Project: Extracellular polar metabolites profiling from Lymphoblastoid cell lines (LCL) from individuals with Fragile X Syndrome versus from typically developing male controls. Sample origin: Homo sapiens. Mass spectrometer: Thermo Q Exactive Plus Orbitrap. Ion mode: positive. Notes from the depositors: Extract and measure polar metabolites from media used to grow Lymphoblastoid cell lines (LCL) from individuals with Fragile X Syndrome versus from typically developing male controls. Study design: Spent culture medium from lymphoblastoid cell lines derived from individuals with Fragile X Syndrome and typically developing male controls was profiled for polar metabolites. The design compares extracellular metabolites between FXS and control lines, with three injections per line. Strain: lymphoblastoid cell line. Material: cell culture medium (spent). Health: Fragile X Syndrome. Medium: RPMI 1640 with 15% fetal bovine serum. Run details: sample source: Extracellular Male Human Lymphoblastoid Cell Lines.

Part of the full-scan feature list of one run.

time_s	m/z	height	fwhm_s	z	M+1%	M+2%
29	154.061	3.0e4	52	-	-	-
29	71.069	2.8e4	15	-	-	-
29	88.095	2.5e4	19	-	-	-
29	173.082	2.0e4	10	-	-	-
31	152.118	3.2e4	10	-	-	-
31	340.393	3.1e4	20	-	-	-
31	116.962	2.1e4	28	-	-	-
32	680.478	2.7e4	16	-	-	-
32	344.227	2.3e4	16	-	-	-
32	126.074	2.2e4	16	-	-	-
32	112.039	2.0e4	13	-	-	-
32	369.383	2.0e4	13	-	-	-
34	156.102	4.0e4	102	-	-	-
34	198.124	3.0e4	6	-	-	-
34	311.305	2.9e4	13	-	-	-
34	163.086	2.3e4	38	-	-	-
34	203.121	2.2e4	12	-	-	-
35	503.319	3.2e4	29	-	-	-
35	160.097	2.6e4	25	-	-	-
35	127.073	2.4e4	22	-	-	-
35	365.206	2.4e4	26	-	-	-
37	164.107	3.2e4	108	-	-	-
37	71.050	2.5e4	25	-	-	-
37	161.165	2.1e4	12	-	-	-
38	162.907	2.7e4	7	-	-	-
38	174.007	2.6e4	34	-	-	-
40	133.105	2.9e4	36	-	-	-
40	208.133	2.7e4	28	-	-	-
41	110.071	3.8e5	38	-	-	-
41	425.446	3.8e4	29	-	-	-
41	878.812	3.2e4	22	-	-	-
41	155.997	3.2e4	42	-	-	-
41	79.022	2.8e4	22	-	-	-
41	133.086	2.8e4	50	-	-	-
43	149.071	3.6e4	105	-	-	-
43	132.149	3.4e4	96	-	-	-
43	551.550	2.2e4	22	-	-	-
43	150.077	2.2e4	12	-	-	-
43	135.092	2.2e4	12	-	-	-
44	170.081	2.8e4	31	-	-	-
44	144.065	2.6e4	29	-	-	-
44	259.201	2.5e4	26	-	-	-
44	192.088	2.0e4	12	-	-	-
45	130.154	9.7e4	39	-	-	-
45	130.164	8.6e4	44	-	-	-
45	234.185	2.9e4	33	-	-	-
45	184.133	2.6e4	19	-	-	-
45	170.129	2.4e4	28	-	-	-
45	133.063	2.4e4	15	-	-	-
45	194.129	2.4e4	19	-	-	-
45	227.175	2.3e4	15	-	-	-
47	314.268	3.6e4	26	-	-	-
47	168.175	2.7e4	20	-	-	-
48	153.113	3.0e4	71	-	-	-
48	83.050	2.5e4	26	-	-	-
48	205.086	2.3e4	13	-	-	-
50	160.109	3.5e4	67	-	-	-
50	188.129	3.3e4	93	-	-	-
50	876.798	2.9e4	23	-	-	-
50	112.040	2.4e4	16	-	-	-
50	113.112	2.4e4	13	-	-	-
50	285.334	2.3e4	35	-	-	-
50	142.142	2.2e4	16	-	-	-
50	160.152	1.9e4	13	-	-	-
51	130.166	3.7e4	34	-	-	-
51	185.184	3.3e4	20	-	-	-
53	221.074	2.7e4	25	-	-	-
54	296.045	2.3e4	15	-	-	-
54	903.817	2.1e4	12	-	-	-
56	130.155	6.3e4	12	-	-	-
56	274.910	4.6e4	98	-	-	-
56	88.051	2.7e4	35	-	-	-
56	120.102	2.7e4	38	-	-	-
56	139.061	2.5e4	42	-	-	-
56	226.180	2.5e4	22	-	-	-
56	344.075	2.5e4	7	-	-	-
56	551.550	2.5e4	38	-	-	-
57	206.067	3.1e4	105	-	-	-
57	174.131	3.0e4	54	-	-	-
57	215.175	2.9e4	50	-	-	-
57	432.279	2.7e4	29	-	-	-
57	371.162	2.2e4	7	-	-	-
57	160.983	2.1e4	10	-	-	-
57	150.112	2.0e4	15	-	-	-
59	186.112	2.9e4	25	-	-	-
59	133.076	2.7e4	35	-	-	-
59	113.046	2.1e4	17	-	-	-
59	159.168	1.8e4	13	-	-	-
59	492.404	1.8e4	10	-	-	-
61	161.107	2.9e4	45	-	-	-
61	88.095	2.6e4	29	-	-	-
61	160.097	2.5e4	13	-	-	-
61	171.185	2.3e4	15	-	-	-
61	185.092	2.1e4	13	-	-	-
64	344.227	3.0e4	23	-	-	-
64	150.055	2.3e4	12	-	-	-
66	103.087	9.9e4	18	-	-	-
66	685.202	2.7e4	19	-	-	-
66	115.050	1.8e4	9	-	-	-
67	125.090	3.3e4	92	-	-	-
67	228.123	2.8e4	10	-	-	-
67	218.103	2.7e4	19	-	-	-
67	154.123	2.7e4	34	-	-	-
67	149.096	2.5e4	7	-	-	-
69	194.905	3.7e4	106	-	-	-
69	204.124	3.7e4	60	-	-	-
69	123.075	2.3e4	12	-	-	-
69	197.103	2.2e4	22	-	-	-
69	116.962	2.1e4	10	-	-	-
70	158.081	2.3e4	51	-	-	-
72	319.895	3.7e4	102	-	-	-
72	259.201	3.3e4	26	-	-	-
72	214.180	3.2e4	79	-	-	-
72	211.107	2.9e4	20	-	-	-
72	133.105	2.9e4	48	-	-	-
72	152.107	2.8e4	64	-	-	-
72	198.112	2.8e4	67	-	-	-
72	116.053	2.2e4	16	-	-	-
72	217.104	1.7e4	9	-	-	-
73	83.061	3.9e5	6	1	5	-
73	194.103	2.8e4	16	-	-	-
73	210.123	2.6e4	28	-	-	-
73	214.143	2.4e4	15	-	-	-
73	227.175	2.3e4	26	-	-	-
73	425.446	2.3e4	26	-	-	-
75	232.169	3.8e4	55	-	-	-
75	184.169	2.9e4	29	-	-	-
75	204.223	2.5e4	12	-	-	-
76	174.007	2.0e4	10	-	-	-
78	179.118	2.8e4	26	-	-	-
78	253.923	2.6e4	42	-	-	-
78	360.362	2.5e4	34	-	-	-
78	147.065	2.5e4	9	-	-	-
78	166.123	2.1e4	15	-	-	-
79	234.917	6.6e4	105	-	-	-
79	171.185	2.8e4	18	-	-	-
79	163.123	2.6e4	6	-	-	-
79	209.128	2.3e4	20	-	-	-
80	148.097	4.2e4	127	-	-	-
80	130.032	4.1e4	50	-	-	-
80	340.393	3.9e4	35	-	-	-
80	197.128	2.8e4	44	-	-	-
80	230.248	2.4e4	51	-	-	-
80	147.080	2.1e4	7	-	-	-
82	710.516	3.1e4	18	-	-	-
82	240.170	2.7e4	18	-	-	-
82	188.110	2.5e4	38	-	-	-
82	876.798	2.4e4	10	-	-	-
82	180.077	2.4e4	34	-	-	-
82	150.027	2.3e4	16	-	-	-
83	150.112	2.7e4	18	-	-	-
83	99.100	2.5e4	9	-	-	-
83	185.184	2.4e4	16	-	-	-
83	168.065	2.4e4	12	-	-	-
85	117.139	2.2e4	16	-	-	-
85	231.206	2.2e4	38	-	-	-
86	206.154	9.3e4	61	-	-	-
86	160.097	2.8e4	9	-	-	-
86	168.158	2.5e4	15	-	-	-
86	140.037	2.4e4	38	-	-	-
88	156.158	3.6e4	57	-	-	-
88	130.164	3.5e4	19	-	-	-
88	120.102	3.2e4	23	-	-	-
88	241.179	3.0e4	79	-	-	-
88	182.117	2.5e4	19	-	-	-
88	140.118	2.4e4	39	-	-	-
88	145.985	2.4e4	7	-	-	-
88	133.063	2.3e4	7	-	-	-
89	164.143	2.8e4	18	-	-	-
91	238.199	5.6e4	54	-	-	-
91	551.631	3.9e4	102	-	-	-
91	224.881	3.6e4	98	-	-	-
91	216.124	2.7e4	17	-	-	-
91	138.128	2.5e4	36	-	-	-
92	111.075	3.7e4	28	-	-	-
92	121.040	3.3e4	36	-	-	-
92	124.039	3.1e4	98	-	-	-
92	174.149	3.1e4	28	-	-	-
92	155.047	2.9e4	20	-	-	-
92	311.305	2.8e4	50	-	-	-
92	194.092	2.5e4	17	-	-	-
92	343.295	2.2e4	9	-	-	-
94	168.946	3.7e4	103	-	-	-
94	114.104	3.6e4	64	-	-	-
94	232.118	3.6e4	64	-	-	-
94	220.119	3.3e4	34	-	-	-
94	388.253	2.6e4	12	-	-	-
94	187.107	2.1e4	16	-	-	-
94	133.086	2.1e4	12	-	-	-
95	116.962	2.4e4	13	-	-	-
96	237.196	3.1e5	57	-	-	-
96	182.190	4.1e4	44	-	-	-
96	130.164	3.6e4	19	-	-	-
96	135.092	2.7e4	25	-	-	-
96	155.996	2.6e4	26	-	-	-
96	285.334	2.6e4	22	-	-	-
96	154.123	2.5e4	32	-	-	-
96	213.123	2.5e4	7	-	-	-
96	209.153	2.4e4	17	-	-	-
96	200.128	2.3e4	13	-	-	-
96	209.128	2.3e4	6	-	-	-
98	75.094	2.4e4	12	-	-	-
99	144.077	3.6e4	89	-	-	-
99	145.108	3.2e4	32	-	-	-
99	230.175	2.7e4	45	-	-	-
99	215.158	2.6e4	10	-	-	-
99	133.076	2.3e4	19	-	-	-
101	218.211	3.6e4	99	-	-	-
101	144.113	3.6e4	60	-	-	-
101	139.061	2.7e4	28	-	-	-
101	140.143	2.6e4	15	-	-	-
101	173.082	2.6e4	17	-	-	-
101	179.118	2.6e4	19	-	-	-
102	113.112	2.7e4	26	-	-	-
102	89.073	2.1e4	17	-	-	-
104	163.112	3.5e4	118	-	-	-
104	196.108	3.5e4	95	-	-	-
104	127.073	3.5e4	51	-	-	-
104	207.124	3.3e4	85	-	-	-
104	198.185	3.2e4	95	-	-	-
104	198.123	3.0e4	16	-	-	-
104	231.206	2.6e4	16	-	-	-
104	150.991	2.3e4	19	-	-	-
105	184.169	2.6e4	13	-	-	-
105	169.170	2.6e4	13	-	-	-
105	174.007	2.5e4	22	-	-	-
105	526.476	2.3e4	15	-	-	-
105	261.121	2.3e4	28	-	-	-
105	174.131	2.1e4	20	-	-	-
107	287.080	3.7e4	106	-	-	-
107	208.133	3.2e4	55	-	-	-
107	340.393	2.5e4	17	-	-	-
107	203.121	2.5e4	15	-	-	-
107	83.050	2.4e4	20	-	-	-
107	116.053	2.3e4	13	-	-	-
107	191.085	2.1e4	12	-	-	-
108	71.069	2.7e4	22	-	-	-
108	218.103	2.2e4	13	-	-	-
108	250.051	2.2e4	12	-	-	-
110	206.103	3.3e4	98	-	-	-
110	131.081	3.1e4	57	-	-	-
110	154.061	2.9e4	41	-	-	-
110	225.123	2.8e4	23	-	-	-
110	105.111	2.8e4	19	-	-	-
110	344.227	2.7e4	15	-	-	-
110	215.175	2.5e4	15	-	-	-
111	211.107	3.0e4	22	-	-	-
111	79.022	2.6e4	51	-	-	-
113	371.351	1.3e5	9	-	-	-
113	486.345	1.1e5	9	-	-	-
113	475.296	1.1e5	9	1	36	-
113	388.378	6.0e4	6	-	-	-
113	150.091	3.3e4	108	-	-	-
113	234.185	3.3e4	57	-	-	-
113	161.165	2.9e4	64	-	-	-
114	492.323	1.1e5	9	-	-	-
114	364.342	4.7e4	10	-	-	-
114	187.098	3.9e4	39	-	-	-
114	178.086	2.8e4	28	-	-	-
117	850.249	5.0e4	9	-	-	-
117	778.229	5.0e4	7	-	-	-
117	408.368	3.6e4	10	-	-	-
118	309.159	2.2e5	9	-	-	-
118	663.452	2.0e5	10	1	50	-
118	628.194	1.9e5	9	1	42	30
118	190.050	1.4e5	12	-	-	-
118	702.212	1.2e5	9	1	65	56
118	776.230	1.0e5	9	-	-	-
118	680.479	8.6e4	15	1	44	-
118	448.362	8.2e4	13	-	-	-
118	337.200	5.7e4	9	-	-	-
118	248.059	4.6e4	10	-	-	-
118	382.044	4.3e4	12	-	-	-
118	113.133	3.9e4	7	-	-	-
118	629.300	3.7e4	6	-	-	-
120	502.316	3.8e5	10	1	33	-
120	529.247	2.9e5	10	1	30	-
120	279.159	2.2e5	13	-	-	-
120	371.101	2.1e5	10	1	36	-
120	223.063	1.7e5	9	-	-	-
120	431.384	1.6e5	10	1	26	-
120	355.069	1.6e5	10	1	39	-
120	420.331	1.4e5	10	-	-	-
120	554.175	1.3e5	10	1	50	-
120	299.138	1.3e5	9	-	-	-
120	297.082	1.3e5	9	-	-	-
120	133.101	1.2e5	14	-	-	-
120	445.119	1.0e5	9	-	-	-
120	584.262	9.9e4	9	-	-	-
120	463.130	8.1e4	7	-	-	-
120	167.034	7.6e4	7	-	-	-
120	121.029	5.5e4	6	-	-	-
120	352.041	5.4e4	6	-	-	-
120	281.051	5.1e4	9	-	-	-
120	190.071	5.1e4	6	-	-	-
120	71.086	4.6e4	6	-	-	-
120	670.272	4.5e4	7	-	-	-
120	299.061	4.2e4	6	-	-	-
121	585.270	4.2e5	9	1	35	-
121	760.584	4.1e5	12	1	45	11
121	484.189	3.2e5	10	1	28	-
121	399.250	2.9e5	10	1	21	-
121	449.348	2.4e5	13	1	30	-
121	810.599	1.9e5	12	1	53	-
121	808.583	1.8e5	10	1	44	-
121	91.054	1.6e5	20	-	-	-
121	572.436	1.6e5	12	1	35	-
121	782.568	1.6e5	12	1	49	-
121	616.462	1.4e5	10	-	-	-
121	784.583	9.6e4	10	-	-	-
121	468.389	8.9e4	10	-	-	-
121	788.614	8.6e4	12	1	52	-
121	369.351	8.3e4	13	-	-	-
121	322.077	8.1e4	13	-	-	-
121	409.178	7.9e4	7	-	-	-
121	704.515	7.6e4	9	-	-	-
121	544.326	7.6e4	9	-	-	-
121	532.290	7.6e4	9	-	-	-
121	806.567	7.3e4	9	-	-	-
121	660.488	7.3e4	9	-	-	-
121	834.600	6.4e4	10	-	-	-
121	452.394	6.2e4	9	-	-	-
121	836.615	6.2e4	14	-	-	-
121	526.431	5.7e4	6	-	-	-
121	556.440	5.5e4	9	-	-	-
121	454.373	5.0e4	6	-	-	-
121	488.358	4.9e4	6	-	-	-
123	332.206	4.0e5	9	1	19	-
123	484.384	3.9e5	9	1	30	-
123	287.148	2.7e5	9	-	-	-
123	528.410	2.7e5	9	1	32	-
123	335.279	2.5e5	10	1	18	-
123	332.069	1.9e5	9	-	-	-
123	505.410	1.2e5	13	1	34	-
123	732.552	1.2e5	12	1	51	-
123	424.363	1.1e5	10	-	-	-
123	546.342	1.1e5	9	1	45	-
123	786.600	1.0e5	12	-	-	-
123	379.305	1.0e5	10	-	-	-
123	761.219	8.0e4	39	-	-	-
123	734.567	6.1e4	12	-	-	-
123	482.404	5.7e4	9	-	-	-
123	81.070	5.6e4	72	-	-	-
123	340.284	4.8e4	13	-	-	-
123	706.536	3.9e4	6	-	-	-
123	314.268	3.7e4	49	-	-	-
123	746.567	3.7e4	10	-	-	-
124	352.305	2.7e5	10	1	22	-
124	360.180	2.2e5	9	-	-	-
124	291.253	1.6e5	10	-	-	-
124	171.138	1.3e5	16	-	-	-
124	380.336	1.3e5	10	-	-	-
124	385.342	1.2e5	9	-	-	-
124	308.279	1.1e5	9	-	-	-
124	163.075	1.1e5	17	-	-	-
124	336.310	9.8e4	12	-	-	-
124	758.568	8.8e4	12	-	-	-
124	562.337	8.0e4	9	-	-	-
124	344.315	6.6e4	10	-	-	-
124	401.287	6.4e4	6	-	-	-
124	315.122	6.3e4	7	-	-	-
124	512.415	6.1e4	10	-	-	-
124	415.210	5.7e4	6	-	-	-
124	445.313	5.3e4	6	-	-	-
124	358.294	5.3e4	9	-	-	-
124	123.117	4.9e4	6	-	-	-
126	758.220	3.3e5	33	-	-	-
126	432.237	1.8e5	9	-	-	-
126	701.558	1.3e5	12	-	-	-
126	387.179	1.3e5	9	-	-	-
126	228.232	1.2e5	12	-	-	-
126	460.268	1.1e5	9	-	-	-
126	466.299	6.7e4	7	-	-	-
126	105.070	6.4e4	10	-	-	-
126	729.588	4.8e4	7	-	-	-
126	330.263	4.7e4	17	-	-	-
126	74.099	3.8e4	20	-	-	-
126	88.079	3.5e4	9	-	-	-
127	760.220	1.8e5	36	-	-	-
127	420.259	7.2e4	6	-	-	-
127	209.153	4.7e4	39	-	-	-
128	183.078	2.4e5	10	-	-	-
128	155.047	8.2e4	7	-	-	-
128	518.493	6.9e4	17	-	-	-
128	376.305	6.5e4	12	-	-	-
128	408.259	4.0e4	7	-	-	-
128	195.138	3.7e4	9	-	-	-
130	228.196	4.0e5	12	1	16	-
130	520.508	2.7e5	14	1	39	-
130	332.279	2.0e5	10	-	-	-
130	98.984	1.4e5	13	-	-	-
130	309.227	1.3e5	10	-	-	-
130	284.206	1.2e5	9	-	-	-
130	192.138	9.8e4	10	-	-	-
130	300.216	9.2e4	9	-	-	-
130	101.060	8.5e4	29	-	-	-
130	907.257	6.6e4	77	-	-	-
130	214.180	5.9e4	36	-	-	-
130	400.268	5.7e4	9	-	-	-
130	185.201	5.3e4	29	-	-	-
